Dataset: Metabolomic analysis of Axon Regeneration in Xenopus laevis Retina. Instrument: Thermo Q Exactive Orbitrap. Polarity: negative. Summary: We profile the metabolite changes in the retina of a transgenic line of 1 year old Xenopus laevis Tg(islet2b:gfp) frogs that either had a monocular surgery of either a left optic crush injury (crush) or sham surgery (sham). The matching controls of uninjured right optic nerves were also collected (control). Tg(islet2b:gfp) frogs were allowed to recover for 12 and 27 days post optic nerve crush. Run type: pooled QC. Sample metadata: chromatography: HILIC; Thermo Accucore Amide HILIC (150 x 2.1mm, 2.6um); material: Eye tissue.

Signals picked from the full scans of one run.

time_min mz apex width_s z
5.92 112.9525 1.6e3 14 -
5.92 265.1479 1.5e3 26 -
5.92 112.9964 1.4e3 14 -
5.92 142.9951 1.3e3 23 -
5.92 83.0237 1.2e3 18 -
5.95 157.0109 9.8e4 12 1
5.95 99.9245 9.3e4 25 -
5.95 244.9680 8.5e4 21 1
5.95 248.9603 7.0e4 33 -
5.95 218.9629 6.1e4 19 -
5.95 93.0066 5.1e4 12 -
5.95 187.9411 4.4e4 25 -
5.95 104.9526 4.3e4 17 -
5.95 135.0288 4.2e4 15 1
5.95 241.9734 3.6e4 17 -
5.95 127.0001 3.5e4 17 -
5.95 238.9314 2.6e4 33 -
5.95 172.9571 1.8e4 17 -
5.95 172.9404 1.6e4 31 -
5.95 132.9146 1.3e4 21 -
5.95 100.9247 1.3e4 17 -
5.95 155.9506 1.2e4 17 -
5.95 306.9192 1.2e4 29 -
5.95 156.0557 1.1e4 13 -
5.95 296.9406 1.1e4 21 -
5.95 224.9989 1.0e4 29 -
5.95 146.9820 9.7e3 21 -
5.95 417.0635 8.7e3 8 -
5.95 159.9460 8.0e3 19 -
5.95 240.9285 7.9e3 33 -
5.95 384.9355 7.6e3 32 -
5.95 242.9433 7.5e3 33 -
5.95 229.9522 6.3e3 19 -
5.95 239.0770 5.9e3 27 -
5.95 188.9413 5.5e3 19 -
5.95 219.9625 5.5e3 27 -
5.95 173.9617 5.0e3 19 -
5.95 129.9200 4.9e3 19 -
5.95 257.9836 4.8e3 19 -
5.95 232.9244 4.8e3 21 -
